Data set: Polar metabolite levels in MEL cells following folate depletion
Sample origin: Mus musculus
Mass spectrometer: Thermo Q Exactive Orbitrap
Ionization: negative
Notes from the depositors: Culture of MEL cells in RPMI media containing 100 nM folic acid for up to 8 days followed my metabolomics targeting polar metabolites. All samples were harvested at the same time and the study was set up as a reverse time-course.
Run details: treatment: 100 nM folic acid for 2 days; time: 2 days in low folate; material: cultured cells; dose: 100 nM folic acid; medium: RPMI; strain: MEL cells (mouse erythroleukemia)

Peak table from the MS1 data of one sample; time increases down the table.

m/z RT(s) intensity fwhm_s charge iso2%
101.025 918 2.5e5 63 - -
105.020 918 1.4e5 30 - -
172.918 921 3.5e4 232 - -
122.968 924 1.3e5 100 - -
116.929 927 3.8e5 54 - -
298.915 927 5.8e4 169 - -
128.036 930 3.9e5 11 - -
238.893 930 5.4e4 15 - -
220.937 930 3.5e4 179 - -
320.897 931 3.9e4 169 - -
318.859 933 4.8e4 14 - -
125.901 942 5.7e4 27 - -
128.036 946 3.9e5 8 - -
94.993 948 4.0e5 50 - -
96.970 949 3.6e5 62 - -
125.900 949 6.9e4 20 - -
96.978 951 1.4e5 18 - -
95.980 952 2.0e5 48 - -
128.036 954 4.2e5 8 - -
117.020 954 2.3e5 78 - -
105.020 954 1.6e5 32 - -
111.009 958 2.4e5 20 - -
84.009 963 5.8e5 66 - -
125.901 963 7.2e4 21 - -
164.940 967 3.8e4 205 - -
96.978 969 1.3e5 27 - -
111.009 970 2.4e5 15 - -
101.025 972 2.5e5 15 - -
128.036 981 3.6e5 6 - -
125.901 986 4.6e4 17 - -
105.020 987 1.5e5 33 - -
128.036 989 3.7e5 8 - -
90.972 990 6.3e5 9 - -
101.025 990 2.4e5 33 - -
96.978 992 1.2e5 48 - -
116.960 993 1.2e5 134 - -
116.929 995 3.3e5 12 - -
125.901 995 4.8e4 21 - -
90.972 1007 6.3e5 18 - -
96.970 1007 3.3e5 11 - -
116.929 1007 3.2e5 17 - -
96.970 1016 3.1e5 8 - -
111.009 1016 2.6e5 57 - -
128.036 1017 3.8e5 41 - -
116.929 1020 3.2e5 14 - -
125.901 1020 4.0e4 12 - -
101.025 1023 2.4e5 36 - -
256.891 1026 5.1e4 218 - -
146.966 1028 7.1e4 131 - -
125.900 1029 5.2e4 15 - -
116.929 1032 3.8e5 12 - -
116.929 1041 3.9e5 9 - -
117.020 1041 2.0e5 20 - -
84.009 1043 4.5e5 38 - -
406.904 1043 1.0e5 207 - -
125.900 1043 4.4e4 14 - -
96.970 1046 2.8e5 17 - -
96.978 1047 1.1e5 29 - -
84.009 1049 3.3e5 6 - -
128.036 1050 3.9e5 44 - -
328.926 1053 1.9e5 193 - -
154.960 1053 1.0e5 154 - -
117.020 1055 1.9e5 24 - -
112.988 1055 4.6e4 90 - -
125.901 1055 4.5e4 35 - -
90.972 1058 5.8e5 8 - -
101.025 1060 2.3e5 11 - -
329.926 1063 3.4e4 157 - -
96.970 1064 2.9e5 26 - -
90.972 1066 5.9e5 18 - -
116.929 1066 4.3e5 47 - -
123.902 1066 1.2e5 56 - -
96.978 1066 1.1e5 11 - -
332.898 1066 3.7e4 134 - -
95.980 1067 1.6e5 17 - -
250.948 1070 2.1e5 202 - -
101.025 1072 2.3e5 32 - -
110.025 1072 2.2e5 27 - -
99.009 1072 1.5e5 44 - -
116.929 1075 3.9e5 11 - -
314.887 1082 8.3e4 187 - -
125.901 1082 3.7e4 24 - -
96.970 1093 2.6e5 11 - -
90.972 1094 5.7e5 51 - -
116.929 1094 4.4e5 23 - -
154.960 1094 1.0e5 56 - -
172.971 1096 3.3e5 204 - -
96.978 1096 1.2e5 35 - -
99.009 1099 1.3e5 14 - -
354.880 1099 6.3e4 112 - -
122.968 1100 2.1e5 142 - -
116.960 1105 1.1e5 33 - -
125.901 1106 3.9e4 18 - -
96.978 1108 1.0e5 9 - -
376.862 1109 4.8e4 88 - -
156.909 1111 1.9e5 30 1 35
254.920 1111 1.1e5 133 - -
160.911 1112 6.7e4 32 - -
122.968 1114 3.7e5 8 - -
114.952 1114 4.6e4 189 - -
146.966 1115 3.8e5 26 - -
276.902 1115 3.4e4 66 - -
388.866 1120 3.6e4 8 - -
116.929 1121 3.5e5 24 - -
123.902 1121 1.0e5 28 - -
138.020 1124 6.8e4 392 - -
128.036 1126 3.7e5 26 - -
101.025 1126 2.8e5 56 - -
470.839 1126 4.7e4 10 - -
735.755 1126 4.0e4 7 - -
156.944 1127 5.0e5 15 - -
101.981 1127 1.1e5 47 - -
194.953 1127 9.9e4 72 - -
178.976 1127 6.2e4 15 - -
800.735 1127 5.6e4 7 - -
841.722 1127 5.6e4 7 - -
87.045 1127 4.5e4 137 - -
196.936 1127 3.3e4 9 - -
138.942 1129 7.8e4 21 - -
125.900 1129 3.7e4 9 - -
84.009 1130 6.2e5 10 - -
222.916 1130 3.7e5 30 - -
100.990 1130 1.6e5 4 - -
140.966 1130 7.2e4 10 - -
118.919 1130 5.4e4 123 - -
86.025 1130 3.7e4 40 - -
127.015 1130 3.1e4 30 - -
117.020 1132 2.6e5 173 - -
112.041 1132 8.2e4 10 - -
694.768 1132 4.5e4 7 - -
822.725 1132 4.0e4 9 - -
188.930 1133 2.8e5 9 - -
100.982 1133 2.0e5 9 - -
95.980 1133 2.0e5 124 - -
88.004 1133 1.3e5 17 - -
80.965 1133 9.9e4 484 - -
125.036 1133 6.3e4 137 - -
128.036 1135 3.4e5 16 - -
122.963 1135 2.6e5 13 - -
328.881 1135 2.4e5 46 - -
262.908 1135 1.9e5 50 - -
91.022 1135 1.0e5 43 - -
84.991 1135 6.4e4 9 - -
355.874 1136 8.1e4 11 - -
366.886 1137 2.4e5 33 - -
310.879 1137 1.4e5 4 - -
146.980 1137 1.4e5 10 - -
662.774 1137 9.9e4 10 - -
100.041 1137 9.3e4 82 - -
122.931 1137 8.6e4 11 - -
294.921 1139 2.5e5 11 - -
538.821 1139 2.2e5 28 - -
556.809 1139 1.3e5 34 - -
314.919 1139 9.4e4 9 - -
576.805 1140 1.9e5 11 - -
527.832 1140 1.8e5 27 - -
150.963 1140 1.2e5 13 - -
228.839 1142 1.7e5 10 - -
352.864 1142 1.6e5 14 - -
205.975 1142 1.3e5 31 - -
115.077 1142 1.1e5 9 - -
182.924 1142 1.0e5 14 - -
188.932 1143 6.4e5 34 - -
792.247 1143 5.8e5 21 2 -
122.963 1143 5.1e5 21 - -
102.990 1143 4.2e5 40 - -
164.965 1143 2.9e5 28 - -
100.982 1143 2.8e5 26 - -
311.892 1143 2.7e5 36 - -
397.861 1143 2.7e5 34 - -
454.353 1143 2.1e5 27 - -
189.026 1143 2.0e5 33 - -
434.845 1143 1.8e5 43 - -
768.088 1143 1.8e5 10 - -
188.956 1143 1.6e5 14 - -
664.785 1143 1.6e5 11 - -
229.026 1143 1.3e5 11 - -
122.976 1143 1.3e5 14 - -
401.137 1143 1.1e5 21 - -
970.691 1145 6.4e5 21 1 -
82.975 1145 6.2e5 21 - -
560.819 1145 5.6e5 17 - -
389.879 1145 5.4e5 23 - -
580.815 1145 5.0e5 21 - -
228.942 1145 4.6e5 31 - -
825.065 1145 3.4e5 16 - -
134.974 1145 3.3e5 33 - -
684.113 1145 2.8e5 14 - -
417.857 1145 2.8e5 13 - -
620.816 1145 2.7e5 11 - -
706.786 1145 2.5e5 16 - -
567.833 1145 2.5e5 26 - -
122.974 1145 2.1e5 34 - -
896.041 1145 1.8e5 14 - -
123.005 1145 1.6e5 7 - -
503.825 1145 1.6e5 33 - -
142.983 1145 1.6e5 31 - -
440.831 1145 1.5e5 24 - -
359.893 1145 1.3e5 23 - -
205.966 1145 1.2e5 20 - -
841.724 1145 8.0e4 9 - -
825.232 1146 6.1e5 20 - -
772.251 1146 5.7e5 21 2 -
508.838 1146 4.8e5 26 - -
165.974 1146 3.8e5 18 - -
898.212 1146 3.8e5 20 - -
294.921 1146 3.5e5 10 - -
726.782 1146 3.3e5 14 - -
979.349 1146 3.2e5 18 - -
661.453 1146 2.6e5 20 - -
256.927 1146 2.5e5 13 - -
932.700 1146 2.5e5 24 - -
384.877 1146 2.3e5 16 - -
303.910 1146 2.2e5 24 - -
600.818 1146 2.2e5 17 - -
719.434 1146 2.1e5 20 - -
984.180 1146 2.1e5 23 - -
439.864 1146 1.9e5 27 - -
697.444 1146 1.8e5 13 - -
146.980 1146 1.7e5 24 - -
500.817 1146 1.7e5 11 - -
558.820 1146 1.5e5 30 - -
103.412 1146 1.5e5 24 - -
286.891 1146 1.5e5 28 - -
707.776 1146 1.5e5 24 - -
82.973 1146 1.4e5 30 - -
346.889 1146 1.3e5 33 - -
85.752 1146 1.2e5 18 - -
138.999 1146 9.7e4 20 - -
739.764 1147 5.2e5 18 - -
100.002 1147 5.1e5 26 - -
480.854 1147 4.9e5 24 - -
99.007 1147 4.7e5 28 - -
449.862 1147 4.2e5 11 - -
489.855 1147 3.9e5 6 - -
388.889 1147 3.7e5 24 - -
931.197 1147 3.7e5 21 - -
966.018 1147 3.7e5 17 - -
588.838 1147 3.6e5 23 - -
767.754 1147 2.8e5 26 - -
211.953 1147 2.8e5 17 - -
156.955 1147 2.6e5 24 - -
478.859 1147 2.5e5 34 - -
79.865 1147 2.4e5 20 - -
874.053 1147 2.2e5 26 - -
838.733 1147 2.2e5 16 - -
244.964 1147 2.1e5 26 - -
779.766 1147 2.1e5 17 - -
180.927 1147 2.0e5 24 - -
73.978 1147 2.0e5 23 - -
354.894 1147 1.9e5 20 - -
162.968 1147 1.5e5 18 - -
73.977 1147 1.5e5 27 - -
82.086 1147 1.5e5 20 - -
82.087 1147 1.5e5 21 - -
246.899 1147 1.5e5 34 - -
692.787 1147 1.4e5 11 - -
412.887 1147 1.2e5 31 - -
253.928 1147 1.2e5 31 - -
468.857 1147 1.1e5 21 - -
83.726 1147 1.0e5 30 - -
87.973 1147 9.9e4 23 - -
91.745 1147 9.4e4 30 - -
789.744 1149 6.0e5 14 - -
522.865 1149 4.2e5 24 - -
754.423 1149 3.9e5 16 3 -
860.388 1149 3.9e5 10 3 -
845.231 1149 3.8e5 18 2 -
803.076 1149 3.2e5 21 3 -
306.923 1149 2.9e5 44 - -
873.720 1149 2.9e5 16 - -
190.956 1149 2.8e5 30 - -
895.708 1149 2.6e5 17 - -
790.078 1149 2.6e5 14 - -
505.836 1149 2.6e5 30 - -
909.041 1149 2.5e5 14 - -
183.984 1149 2.3e5 18 - -
383.891 1149 2.1e5 23 - -
296.920 1149 2.0e5 18 - -
951.196 1149 1.7e5 24 - -
369.387 1149 1.6e5 14 - -
76.200 1149 1.6e5 24 - -
70.312 1149 1.3e5 23 - -
813.740 1149 1.2e5 11 - -
918.717 1149 1.1e5 14 - -
93.861 1149 8.1e4 16 - -
895.375 1150 6.0e5 27 - -
878.216 1150 4.6e5 17 2 -
732.431 1150 4.1e5 7 - -
648.122 1150 4.0e5 17 - -
719.101 1150 3.7e5 18 - -
333.900 1150 3.3e5 10 - -
838.399 1150 3.0e5 18 - -
356.905 1150 2.8e5 27 - -
91.638 1150 2.5e5 24 - -
258.910 1150 2.5e5 14 - -
590.817 1150 2.5e5 17 - -
79.864 1150 2.3e5 21 - -
124.002 1150 2.3e5 14 - -
419.868 1150 2.2e5 28 - -
452.854 1150 2.2e5 18 - -
472.850 1150 2.1e5 26 - -
402.373 1150 1.8e5 17 - -
189.028 1150 1.8e5 17 - -
931.364 1150 1.8e5 20 - -
229.048 1150 1.8e5 24 - -
644.789 1150 1.8e5 20 - -
103.414 1150 1.7e5 26 - -
70.313 1150 1.5e5 23 - -
832.747 1150 1.4e5 13 - -
228.819 1150 1.4e5 24 - -
122.923 1150 1.4e5 24 - -
87.974 1150 1.0e5 11 - -
73.728 1150 7.8e4 20 - -
666.785 1152 5.9e5 23 - -
228.923 1152 5.0e5 20 - -
122.963 1152 4.8e5 26 - -
944.029 1152 4.0e5 20 - -
91.640 1152 3.3e5 23 - -
378.888 1152 3.2e5 27 - -
527.332 1152 3.2e5 16 - -
673.800 1152 3.0e5 13 - -
334.881 1152 2.9e5 31 - -
825.399 1152 2.6e5 20 - -
931.029 1152 2.3e5 18 - -
609.792 1152 2.0e5 14 - -
720.770 1152 1.8e5 24 - -
394.853 1152 1.6e5 37 - -
601.807 1152 1.6e5 17 - -
76.199 1152 1.3e5 26 - -
387.880 1152 1.2e5 10 - -
122.932 1152 1.2e5 23 - -
228.944 1153 5.7e5 27 - -
614.805 1153 5.2e5 23 - -
246.943 1153 5.2e5 28 - -
408.885 1153 4.6e5 26 - -
364.875 1153 3.5e5 17 - -
400.897 1153 3.3e5 11 - -
683.780 1153 2.9e5 21 - -
438.867 1153 2.8e5 40 - -
202.953 1153 2.8e5 17 - -
355.903 1153 2.6e5 23 - -
313.919 1153 2.5e5 24 - -
347.865 1153 2.0e5 23 - -
523.822 1153 1.8e5 27 - -
914.203 1153 1.4e5 11 - -
228.840 1153 1.3e5 31 - -
100.219 1153 1.2e5 27 - -
335.399 1154 4.3e5 26 - -
188.947 1154 4.2e5 33 - -
386.882 1154 3.0e5 28 - -
270.929 1154 2.6e5 31 - -
315.403 1154 2.6e5 24 - -
400.835 1154 1.4e5 18 - -
291.896 1156 4.5e5 21 - -
399.872 1156 2.1e5 26 - -
697.110 1156 2.0e5 24 - -
420.866 1156 1.9e5 26 - -
852.721 1156 1.4e5 19 - -
293.921 1156 1.4e5 7 - -
278.929 1156 9.9e4 13 - -
122.972 1157 4.8e5 34 - -
145.979 1157 2.5e5 38 - -
450.843 1157 2.4e5 28 - -
123.013 1157 2.1e5 30 - -
732.765 1157 2.1e5 28 - -
96.978 1157 1.6e5 113 - -
187.956 1157 1.5e5 30 - -
325.186 1157 1.3e5 26 - -
188.855 1157 1.2e5 19 - -
611.804 1157 1.2e5 10 - -
629.789 1157 1.2e5 18 - -
100.953 1157 1.0e5 24 - -
500.816 1157 9.0e4 11 - -
335.061 1157 6.1e4 7 - -
168.962 1159 2.2e5 40 - -
101.020 1159 1.1e5 17 - -
768.746 1159 7.4e4 9 - -
122.958 1159 6.4e4 9 - -
122.963 1160 4.0e5 20 - -
372.895 1160 3.6e5 43 - -
344.879 1160 3.5e5 37 - -
122.964 1160 3.1e5 9 - -
188.956 1160 1.6e5 6 - -
232.925 1160 8.7e4 19 - -
84.009 1162 5.0e5 6 - -
266.930 1162 5.0e5 47 - -
100.982 1162 3.0e5 14 - -
150.963 1162 1.2e5 16 - -
246.930 1162 7.5e4 14 - -
288.888 1163 8.6e4 7 - -
100.989 1164 3.0e5 21 - -
240.951 1166 6.4e4 17 - -
726.753 1167 2.0e5 13 - -
779.736 1167 1.5e5 10 - -
461.838 1167 1.3e5 13 - -
356.375 1167 1.1e5 11 - -
830.055 1167 9.7e4 7 - -
905.697 1167 8.7e4 6 - -
100.959 1167 6.8e4 13 - -
